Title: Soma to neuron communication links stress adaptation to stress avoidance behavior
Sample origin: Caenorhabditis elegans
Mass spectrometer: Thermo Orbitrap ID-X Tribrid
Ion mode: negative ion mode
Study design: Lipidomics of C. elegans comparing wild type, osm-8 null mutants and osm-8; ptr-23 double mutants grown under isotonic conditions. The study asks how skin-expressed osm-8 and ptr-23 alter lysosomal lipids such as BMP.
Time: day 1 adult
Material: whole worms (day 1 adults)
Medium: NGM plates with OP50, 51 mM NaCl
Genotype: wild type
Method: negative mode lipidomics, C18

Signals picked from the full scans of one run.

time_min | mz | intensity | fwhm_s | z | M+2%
3.88 | 520.3403 | 1.4e5 | 11 | - | -
3.88 | 437.3632 | 1.3e5 | 50 | - | -
3.88 | 914.5390 | 1.3e5 | 41 | - | -
3.88 | 575.3457 | 1.2e5 | 8 | - | -
3.88 | 770.4605 | 9.6e4 | 18 | - | -
3.88 | 332.1432 | 5.3e4 | 14 | - | -
3.90 | 455.3485 | 1.5e5 | 6 | - | -
3.90 | 303.2183 | 1.4e5 | 6 | - | -
3.90 | 439.3537 | 1.2e5 | 6 | - | -
3.90 | 511.4365 | 1.0e5 | 44 | - | -
3.90 | 862.5060 | 7.6e4 | 40 | - | -
3.90 | 896.5285 | 6.9e4 | 9 | - | -
3.90 | 453.3944 | 6.8e4 | 20 | - | -
3.90 | 916.5552 | 6.8e4 | 18 | - | -
3.90 | 445.2956 | 6.4e4 | 8 | - | -
3.90 | 471.2595 | 5.4e4 | 12 | - | -
3.90 | 895.5516 | 5.3e4 | 11 | - | -
3.93 | 860.4905 | 1.8e5 | 18 | 1 | -
3.93 | 382.3403 | 1.7e5 | 55 | - | -
3.93 | 950.5376 | 1.1e5 | 47 | 1 | -
3.93 | 911.5469 | 8.6e4 | 40 | - | -
3.93 | 876.4861 | 8.2e4 | 21 | - | -
3.93 | 974.5593 | 7.9e4 | 24 | - | -
3.93 | 527.3588 | 7.2e4 | 8 | - | -
3.95 | 607.4729 | 2.0e5 | 6 | - | -
3.95 | 430.3170 | 1.9e5 | 6 | - | -
3.95 | 645.5094 | 1.5e5 | 9 | - | -
3.95 | 337.2747 | 1.3e5 | 18 | - | -
3.95 | 511.1665 | 1.2e5 | 8 | - | -
3.95 | 441.3581 | 9.9e4 | 41 | - | -
3.95 | 674.4032 | 9.2e4 | 11 | - | -
3.95 | 565.4470 | 8.4e4 | 41 | - | -
3.95 | 394.3322 | 8.2e4 | 6 | - | -
3.95 | 533.2599 | 8.0e4 | 21 | - | -
3.95 | 467.2388 | 7.8e4 | 11 | - | -
3.95 | 934.5424 | 7.6e4 | 20 | 1 | -
3.95 | 595.4577 | 6.8e4 | 35 | - | -
3.95 | 886.5442 | 6.0e4 | 14 | - | -
3.95 | 452.3821 | 5.7e4 | 14 | - | -
3.95 | 346.1585 | 5.3e4 | 27 | - | -
3.98 | 303.2476 | 1.5e5 | 11 | - | -
3.98 | 842.4810 | 1.4e5 | 30 | - | -
3.98 | 341.3057 | 1.1e5 | 37 | - | -
3.98 | 915.5425 | 6.9e4 | 47 | - | -
3.98 | 463.2545 | 6.3e4 | 14 | - | -
3.98 | 277.1807 | 5.9e4 | 62 | - | -
3.98 | 441.2126 | 5.3e4 | 11 | - | -
4.00 | 431.3161 | 4.9e5 | 6 | 1 | -
4.00 | 461.3117 | 2.9e5 | 9 | 1 | -
4.00 | 630.3775 | 1.7e5 | 8 | - | -
4.00 | 491.3377 | 1.6e5 | 6 | - | -
4.00 | 501.1285 | 1.6e5 | 24 | - | -
4.00 | 463.3274 | 1.3e5 | 6 | - | -
4.00 | 469.3167 | 9.6e4 | 6 | - | -
4.00 | 595.4940 | 8.0e4 | 6 | - | -
4.00 | 593.4782 | 5.3e4 | 41 | - | -
4.00 | 788.4706 | 5.1e4 | 9 | - | -
4.03 | 506.3248 | 5.5e5 | 8 | - | -
4.03 | 522.3198 | 3.5e5 | 6 | - | -
4.03 | 335.2203 | 3.3e5 | 8 | - | -
4.03 | 367.3214 | 1.2e5 | 59 | - | -
4.03 | 561.0953 | 1.1e5 | 6 | - | -
4.03 | 535.4363 | 7.9e4 | 40 | - | -
4.03 | 800.4709 | 7.7e4 | 47 | - | -
4.03 | 299.0263 | 6.3e4 | 14 | - | -
4.06 | 450.2986 | 5.4e5 | 6 | - | -
4.06 | 376.1840 | 4.6e5 | 14 | 1 | 25
4.06 | 608.3930 | 4.1e5 | 8 | 1 | -
4.06 | 435.1511 | 1.9e5 | 8 | - | -
4.06 | 455.3163 | 1.7e5 | 6 | - | -
4.06 | 451.3789 | 1.5e5 | 58 | - | -
4.06 | 814.4870 | 1.3e5 | 55 | - | -
4.06 | 772.4759 | 8.5e4 | 32 | - | -
4.06 | 843.4843 | 5.6e4 | 33 | - | -
4.08 | 342.3010 | 2.1e5 | 11 | - | -
4.08 | 259.2429 | 2.0e5 | 6 | - | -
4.08 | 784.4759 | 2.0e5 | 8 | 1 | -
4.08 | 359.1529 | 1.8e5 | 11 | - | -
4.08 | 910.5437 | 1.6e5 | 32 | - | -
4.08 | 395.3526 | 1.5e5 | 29 | - | -
4.08 | 679.4244 | 1.3e5 | 6 | - | -
4.08 | 844.4968 | 1.3e5 | 43 | 1 | -
4.08 | 583.1889 | 8.6e4 | 12 | - | -
4.08 | 564.3309 | 7.4e4 | 6 | - | -
4.08 | 961.5475 | 6.8e4 | 12 | - | -
4.08 | 457.1876 | 6.7e4 | 9 | - | -
4.08 | 532.2129 | 6.7e4 | 14 | - | -
4.08 | 258.1062 | 6.0e4 | 11 | - | -
4.08 | 782.4606 | 5.5e4 | 23 | - | -
4.08 | 672.3878 | 5.4e4 | 11 | - | -
4.11 | 452.3143 | 4.3e5 | 6 | 1 | -
4.11 | 402.3220 | 2.6e5 | 8 | - | -
4.11 | 429.3217 | 1.9e5 | 8 | - | -
4.11 | 477.3218 | 1.9e5 | 8 | - | -
4.11 | 291.0906 | 1.1e5 | 9 | - | -
4.11 | 539.4314 | 1.1e5 | 46 | - | -
4.11 | 541.3743 | 8.7e4 | 17 | - | -
4.11 | 329.1969 | 8.5e4 | 24 | - | -
4.11 | 567.4627 | 8.3e4 | 55 | - | -
4.11 | 660.3878 | 8.0e4 | 24 | - | -
4.13 | 562.3123 | 3.0e5 | 6 | - | -
4.13 | 481.4258 | 1.1e5 | 52 | - | -
4.13 | 569.3691 | 9.3e4 | 14 | - | -
4.13 | 382.3322 | 9.3e4 | 6 | - | -
4.13 | 559.3499 | 7.9e4 | 23 | - | -
4.16 | 758.4601 | 1.8e5 | 8 | 1 | -
4.16 | 469.3643 | 1.6e5 | 6 | - | -
4.16 | 425.3632 | 1.5e5 | 44 | - | -
4.16 | 656.3929 | 7.7e4 | 17 | - | -
4.16 | 913.5627 | 6.4e4 | 47 | - | -
4.16 | 634.3720 | 6.0e4 | 18 | - | -
4.18 | 569.1369 | 2.0e5 | 15 | 1 | -
4.18 | 898.5213 | 1.2e5 | 8 | - | -
4.18 | 545.3693 | 7.5e4 | 14 | - | -
4.18 | 473.2744 | 6.8e4 | 47 | - | -
4.18 | 515.2857 | 6.0e4 | 55 | - | -
4.18 | 519.2444 | 5.6e4 | 11 | - | -
4.18 | 403.2697 | 5.3e4 | 15 | - | -
4.18 | 611.4889 | 5.2e4 | 37 | - | -
4.18 | 497.3479 | 5.1e4 | 20 | - | -
4.21 | 323.2202 | 3.1e5 | 6 | - | -
4.21 | 329.2484 | 3.0e5 | 6 | - | -
4.21 | 900.5383 | 1.6e5 | 12 | 1 | -
4.21 | 796.4761 | 1.1e5 | 29 | - | -
4.21 | 808.4763 | 9.6e4 | 24 | - | -
4.21 | 904.5549 | 7.9e4 | 23 | - | -
4.21 | 734.4608 | 7.0e4 | 11 | - | -
4.21 | 495.4414 | 6.0e4 | 34 | - | -
4.21 | 455.3375 | 5.4e4 | 37 | - | -
4.23 | 559.4729 | 3.8e5 | 6 | - | -
4.23 | 372.3115 | 2.9e5 | 8 | - | -
4.23 | 476.3141 | 2.4e5 | 9 | - | -
4.23 | 635.5251 | 2.3e5 | 6 | - | -
4.23 | 259.0821 | 1.6e5 | 65 | - | -
4.23 | 827.4900 | 1.2e5 | 9 | - | -
4.23 | 465.3071 | 1.2e5 | 44 | - | -
4.23 | 274.1013 | 6.4e4 | 37 | - | -
4.23 | 581.4784 | 6.2e4 | 44 | - | -
4.23 | 855.5213 | 5.8e4 | 14 | - | -
4.23 | 872.5283 | 5.5e4 | 30 | - | -
4.23 | 375.2385 | 5.4e4 | 14 | - | -
4.23 | 432.2315 | 5.4e4 | 21 | - | -
4.23 | 515.2495 | 5.1e4 | 32 | - | -
4.26 | 928.5542 | 2.7e5 | 49 | 1 | -
4.26 | 609.5097 | 2.3e5 | 6 | - | -
4.26 | 443.2387 | 1.8e5 | 6 | - | -
4.26 | 355.3213 | 1.6e5 | 14 | - | -
4.26 | 618.3774 | 1.3e5 | 11 | - | -
4.26 | 508.2131 | 7.9e4 | 6 | - | -
4.26 | 465.3945 | 7.2e4 | 50 | - | -
4.26 | 427.2334 | 6.7e4 | 32 | - | -
4.26 | 846.5116 | 6.6e4 | 53 | - | -
4.26 | 776.4704 | 6.6e4 | 11 | - | -
4.26 | 300.1531 | 6.2e4 | 9 | - | -
4.26 | 525.4520 | 5.4e4 | 35 | - | -
4.26 | 811.4957 | 5.2e4 | 17 | - | -
4.28 | 293.0699 | 1.9e5 | 8 | - | -
4.28 | 465.1982 | 1.6e5 | 8 | - | -
4.28 | 596.3930 | 1.3e5 | 8 | - | -
4.28 | 604.3616 | 9.7e4 | 11 | - | -
4.28 | 447.1869 | 9.1e4 | 32 | - | -
4.28 | 816.5022 | 6.6e4 | 29 | - | -
4.28 | 501.2701 | 6.3e4 | 70 | - | -
4.28 | 390.3123 | 5.4e4 | 52 | - | -
4.28 | 788.4711 | 5.2e4 | 18 | - | -
4.31 | 892.5330 | 2.2e5 | 20 | 1 | -
4.31 | 509.4208 | 1.5e5 | 56 | 1 | -
4.31 | 630.3771 | 7.8e4 | 14 | - | -
4.31 | 415.2698 | 5.1e4 | 26 | - | -
4.33 | 854.5180 | 1.1e5 | 17 | - | -
4.33 | 396.3479 | 1.0e5 | 11 | - | -
4.33 | 620.3565 | 8.9e4 | 9 | - | -
4.36 | 507.3323 | 5.6e5 | 6 | 1 | -
4.36 | 382.3323 | 4.2e5 | 8 | - | -
4.36 | 606.3774 | 2.1e5 | 6 | - | -
4.36 | 499.4000 | 1.6e5 | 8 | - | -
4.36 | 826.4866 | 1.5e5 | 33 | - | -
4.36 | 650.4033 | 1.1e5 | 8 | - | -
4.36 | 611.5252 | 8.6e4 | 12 | - | -
4.36 | 802.4866 | 8.5e4 | 30 | 1 | -
4.36 | 902.5538 | 7.8e4 | 20 | - | -
4.39 | 421.3438 | 2.0e5 | 8 | - | -
4.39 | 473.2832 | 1.9e5 | 15 | 1 | -
4.39 | 409.3682 | 8.8e4 | 34 | - | -
4.39 | 888.5589 | 7.5e4 | 14 | - | -
4.39 | 898.5442 | 7.1e4 | 46 | - | -
4.39 | 338.2393 | 5.4e4 | 17 | - | -
4.41 | 918.5485 | 3.4e5 | 23 | 1 | -
4.41 | 359.1532 | 2.9e5 | 8 | - | -
4.41 | 313.2747 | 2.2e5 | 8 | - | -
4.41 | 527.3519 | 7.9e4 | 6 | - | -
4.41 | 584.2200 | 7.4e4 | 8 | - | -
4.44 | 459.2419 | 7.5e4 | 6 | - | -
4.44 | 856.5330 | 7.2e4 | 26 | - | -
4.44 | 670.4081 | 6.9e4 | 11 | - | -
4.46 | 441.3218 | 1.8e5 | 15 | 1 | -
4.46 | 340.2854 | 1.8e5 | 8 | - | -
4.46 | 357.2643 | 6.6e4 | 30 | - | -
4.46 | 513.3429 | 6.5e4 | 12 | - | -
4.46 | 880.5331 | 6.4e4 | 29 | - | -
4.46 | 658.4083 | 6.1e4 | 9 | - | -
4.49 | 894.5488 | 4.2e5 | 29 | 1 | -
4.49 | 432.3327 | 3.7e5 | 8 | - | -
4.49 | 305.2634 | 1.0e5 | 6 | - | -
4.49 | 517.2650 | 8.2e4 | 72 | - | -
4.49 | 469.2543 | 7.5e4 | 6 | - | -
4.49 | 390.1846 | 7.3e4 | 59 | - | -
4.49 | 549.2915 | 6.4e4 | 53 | - | -
4.49 | 483.3323 | 6.4e4 | 68 | - | -
4.49 | 383.3526 | 5.8e4 | 8 | - | -
4.49 | 804.5014 | 5.3e4 | 27 | - | -
4.51 | 546.3173 | 3.2e5 | 8 | - | -
4.51 | 644.3930 | 1.6e5 | 9 | - | -
4.51 | 824.5073 | 1.0e5 | 11 | - | -
4.51 | 493.2474 | 1.0e5 | 6 | - | -
4.51 | 297.1706 | 8.2e4 | 52 | - | -
4.51 | 471.2233 | 7.3e4 | 50 | - | -
4.51 | 447.2596 | 6.9e4 | 47 | - | -
4.51 | 861.4948 | 6.4e4 | 18 | - | -
4.51 | 273.1706 | 6.1e4 | 61 | - | -
4.51 | 295.2278 | 6.0e4 | 27 | - | -
4.51 | 457.2076 | 5.4e4 | 32 | - | -
4.54 | 367.2275 | 2.8e5 | 9 | - | -
4.54 | 490.3300 | 2.3e5 | 6 | - | -
4.54 | 327.2904 | 1.5e5 | 12 | - | -
4.54 | 842.5176 | 1.2e5 | 14 | 1 | -
4.54 | 465.1983 | 1.0e5 | 8 | - | -
4.54 | 479.4102 | 9.7e4 | 53 | - | -
4.54 | 786.4918 | 9.4e4 | 20 | - | -
4.54 | 293.0701 | 8.9e4 | 6 | - | -
4.54 | 491.2857 | 5.4e4 | 47 | - | -
4.56 | 368.2309 | 1.4e5 | 6 | - | -
4.56 | 798.4917 | 1.2e5 | 24 | - | -
4.56 | 813.4714 | 6.0e4 | 27 | - | -
4.59 | 267.2254 | 5.8e5 | 6 | - | -
4.59 | 398.3272 | 5.3e5 | 6 | - | -
4.59 | 267.2207 | 2.9e5 | 8 | - | -
4.59 | 548.3331 | 2.7e5 | 6 | - | -
4.59 | 753.4494 | 1.3e5 | 44 | - | -
4.59 | 447.3142 | 1.2e5 | 6 | - | -
4.59 | 281.1393 | 1.0e5 | 67 | - | -
4.59 | 335.1710 | 8.9e4 | 40 | - | -
4.59 | 387.2748 | 8.1e4 | 32 | - | -
4.59 | 651.5201 | 7.2e4 | 15 | - | -
4.59 | 346.2595 | 6.1e4 | 14 | - | -
4.59 | 561.2914 | 5.6e4 | 36 | - | -
4.59 | 427.2701 | 5.6e4 | 9 | - | -
4.59 | 499.3636 | 5.5e4 | 30 | - | -
4.59 | 253.1807 | 5.1e4 | 14 | - | -
4.59 | 831.5218 | 5.1e4 | 20 | - | -
4.61 | 619.4723 | 3.3e5 | 6 | - | -
4.61 | 431.2387 | 1.7e5 | 8 | - | -
4.61 | 912.5592 | 1.5e5 | 14 | - | -
4.61 | 901.5418 | 1.4e5 | 9 | - | -
4.61 | 523.4728 | 1.4e5 | 12 | - | -
4.61 | 443.1929 | 1.1e5 | 14 | - | -
4.61 | 547.3119 | 7.1e4 | 35 | - | -
4.61 | 315.2176 | 6.8e4 | 40 | - | -
4.61 | 339.1810 | 6.4e4 | 38 | - | -
4.61 | 609.5093 | 5.5e4 | 12 | - | -
4.61 | 292.1917 | 5.4e4 | 15 | - | -
4.64 | 403.3061 | 4.5e5 | 9 | 1 | -
4.64 | 497.4208 | 1.3e5 | 35 | - | -
4.64 | 288.9938 | 1.2e5 | 87 | - | -
4.64 | 622.4086 | 1.2e5 | 6 | - | -
4.64 | 604.3626 | 1.0e5 | 11 | - | -
4.64 | 868.5334 | 8.9e4 | 44 | - | -
4.64 | 397.1864 | 6.9e4 | 70 | - | -
4.64 | 792.4811 | 6.4e4 | 9 | - | -
4.64 | 441.2854 | 6.3e4 | 37 | - | -
4.64 | 501.2336 | 5.3e4 | 29 | - | -
4.66 | 423.3839 | 4.4e5 | 50 | 1 | -
4.66 | 577.2327 | 2.1e5 | 9 | 1 | -
4.69 | 943.3727 | 3.9e5 | 6 | 1 | -
4.69 | 313.0783 | 2.7e5 | 9 | - | -
4.69 | 515.1263 | 2.1e5 | 9 | 1 | -
4.69 | 541.3668 | 1.8e5 | 6 | - | -
4.69 | 870.5487 | 1.3e5 | 23 | - | -
4.69 | 643.1556 | 1.0e5 | 18 | - | -
4.69 | 942.5697 | 1.0e5 | 32 | - | -
4.69 | 297.0469 | 9.5e4 | 8 | - | -
4.69 | 876.5607 | 7.2e4 | 12 | - | -
4.69 | 860.5647 | 5.2e4 | 17 | - | -
4.72 | 453.3945 | 1.9e5 | 47 | - | -
4.72 | 416.3377 | 1.3e5 | 8 | - | -
4.72 | 590.3826 | 9.0e4 | 6 | - | -
4.72 | 910.5432 | 8.8e4 | 11 | 1 | -
4.72 | 375.2528 | 6.9e4 | 6 | - | -
4.74 | 471.3323 | 6.6e4 | 27 | - | -
4.77 | 435.1511 | 1.5e5 | 18 | - | -
4.77 | 513.4157 | 1.3e5 | 8 | - | -
4.77 | 304.2362 | 5.4e4 | 14 | - | -
4.79 | 369.3370 | 1.5e5 | 6 | - | -
4.79 | 331.2641 | 1.4e5 | 11 | - | -
4.79 | 876.5379 | 1.1e5 | 15 | 1 | -
4.79 | 417.3008 | 8.3e4 | 6 | - | -
4.82 | 856.5335 | 2.2e5 | 14 | 1 | -
4.82 | 810.4919 | 1.9e5 | 21 | 1 | -
4.82 | 503.2136 | 1.3e5 | 18 | - | -
4.82 | 330.1637 | 6.2e4 | 35 | - | -
4.84 | 916.5322 | 3.9e5 | 18 | - | -
4.84 | 389.1813 | 2.7e5 | 490 | - | -
4.84 | 357.1915 | 2.6e5 | 773 | - | -
4.84 | 255.2523 | 2.5e5 | 6 | - | -
4.84 | 432.1924 | 1.5e5 | 8 | - | -
4.84 | 828.5024 | 1.4e5 | 59 | 1 | -
4.84 | 628.3981 | 1.2e5 | 6 | - | -
4.84 | 341.1235 | 9.8e4 | 15 | - | -
4.84 | 341.2694 | 9.4e4 | 32 | - | -
4.84 | 581.1910 | 8.9e4 | 11 | - | -
4.84 | 385.1501 | 8.2e4 | 12 | - | -
4.84 | 827.4900 | 8.2e4 | 12 | - | -
4.84 | 332.1430 | 7.9e4 | 64 | - | -
4.84 | 346.1586 | 7.8e4 | 8 | - | -
4.84 | 463.2546 | 7.6e4 | 21 | - | -
4.84 | 627.4125 | 7.6e4 | 8 | - | -
4.84 | 399.1657 | 7.1e4 | 53 | - | -
4.87 | 386.3272 | 4.8e5 | 6 | 1 | -
4.87 | 419.2387 | 3.6e5 | 8 | - | -
4.87 | 289.1291 | 3.2e5 | 405 | - | -
4.87 | 417.2126 | 2.4e5 | 788 | - | -
4.87 | 403.1969 | 2.3e5 | 62 | - | -
4.87 | 431.1928 | 2.0e5 | 9 | - | -
4.87 | 331.1760 | 1.9e5 | 372 | - | -
4.87 | 433.1126 | 1.9e5 | 6 | - | -
4.87 | 533.4548 | 1.8e5 | 6 | - | -
4.87 | 287.1498 | 1.7e5 | 29 | - | -
4.87 | 473.2826 | 1.6e5 | 14 | - | -
4.87 | 327.1811 | 1.6e5 | 70 | - | -
4.87 | 361.1500 | 1.5e5 | 93 | - | -
4.87 | 319.1760 | 1.4e5 | 70 | - | -
4.87 | 812.5072 | 1.4e5 | 24 | - | -
4.87 | 371.2071 | 1.3e5 | 99 | - | -
4.87 | 345.2279 | 1.3e5 | 30 | - | -
4.87 | 813.5107 | 1.3e5 | 17 | - | -
4.87 | 303.1082 | 1.3e5 | 26 | - | -
4.87 | 319.1397 | 1.2e5 | 62 | - | -
4.87 | 461.2753 | 1.2e5 | 32 | - | -
4.87 | 814.5221 | 1.2e5 | 20 | - | -
4.87 | 399.2021 | 1.2e5 | 81 | - | -
4.87 | 531.2809 | 1.1e5 | 17 | - | -
4.87 | 830.5171 | 1.1e5 | 9 | - | -
4.87 | 871.5523 | 1.1e5 | 12 | - | -
4.87 | 515.2495 | 1.0e5 | 8 | - | -
4.87 | 774.4920 | 9.7e4 | 8 | - | -
4.87 | 547.2759 | 8.9e4 | 26 | - | -
4.87 | 943.5725 | 8.7e4 | 17 | - | -
4.87 | 297.2069 | 8.7e4 | 29 | - | -
4.87 | 413.2542 | 8.6e4 | 15 | - | -
4.87 | 772.4763 | 8.5e4 | 17 | - | -
4.87 | 355.1394 | 8.1e4 | 30 | - | -
4.87 | 816.5017 | 7.8e4 | 15 | - | -
4.87 | 256.1997 | 6.8e4 | 18 | - | -
4.87 | 367.2486 | 6.8e4 | 47 | - | -
4.87 | 891.5804 | 6.4e4 | 14 | - | -
4.87 | 371.1342 | 6.2e4 | 14 | - | -
4.87 | 589.3228 | 5.9e4 | 15 | - | -
4.89 | 273.0978 | 4.8e5 | 114 | - | -
4.89 | 273.1342 | 4.6e5 | 524 | 1 | -
4.89 | 373.1864 | 3.4e5 | 945 | - | -
4.89 | 287.1135 | 3.3e5 | 94 | - | -
4.89 | 484.2128 | 2.5e5 | 6 | - | -
4.89 | 407.1918 | 2.2e5 | 41 | - | -
4.89 | 275.1135 | 2.1e5 | 20 | - | -
4.89 | 415.2332 | 2.0e5 | 44 | - | -
4.89 | 401.1812 | 1.9e5 | 11 | - | -
4.89 | 413.2201 | 1.8e5 | 14 | - | -
4.89 | 387.1656 | 1.7e5 | 82 | - | -
4.89 | 419.1919 | 1.7e5 | 9 | - | -
4.89 | 291.1448 | 1.6e5 | 26 | - | -
4.89 | 445.2076 | 1.5e5 | 94 | - | -
4.89 | 421.2075 | 1.4e5 | 26 | - | -
4.89 | 271.0823 | 1.3e5 | 11 | - | -
4.89 | 329.1240 | 1.3e5 | 265 | - | -
4.89 | 487.2544 | 1.2e5 | 35 | - | -
4.89 | 385.1864 | 1.2e5 | 439 | - | -
4.89 | 431.1116 | 1.2e5 | 6 | - | -
4.89 | 435.3144 | 1.2e5 | 8 | - | -
4.89 | 347.1343 | 1.1e5 | 21 | - | -
4.89 | 311.1498 | 1.1e5 | 56 | - | -
4.89 | 493.4257 | 1.1e5 | 21 | - | -
4.89 | 505.2650 | 1.1e5 | 37 | - | -
4.89 | 277.1292 | 1.0e5 | 72 | - | -
4.89 | 797.4389 | 9.5e4 | 33 | - | -
4.89 | 377.2177 | 9.5e4 | 30 | - | -
4.89 | 465.2336 | 9.4e4 | 17 | - | -
4.89 | 315.1084 | 9.1e4 | 24 | - | -
4.89 | 451.2181 | 8.6e4 | 26 | - | -
4.89 | 375.2384 | 8.2e4 | 24 | - | -
4.89 | 453.2338 | 8.1e4 | 37 | - | -
4.89 | 541.3745 | 8.1e4 | 14 | - | -
4.89 | 421.2437 | 7.6e4 | 12 | - | -
4.89 | 481.2289 | 7.3e4 | 8 | - | -
4.89 | 473.2020 | 6.9e4 | 18 | - | -
4.89 | 578.2346 | 6.7e4 | 8 | - | -
4.89 | 818.5180 | 6.5e4 | 15 | - | -
4.89 | 432.2316 | 6.5e4 | 72 | - | -
4.89 | 487.2180 | 6.4e4 | 111 | - | -
4.92 | 537.4884 | 4.6e5 | 5 | - | -
4.92 | 489.3427 | 2.0e5 | 12 | - | -
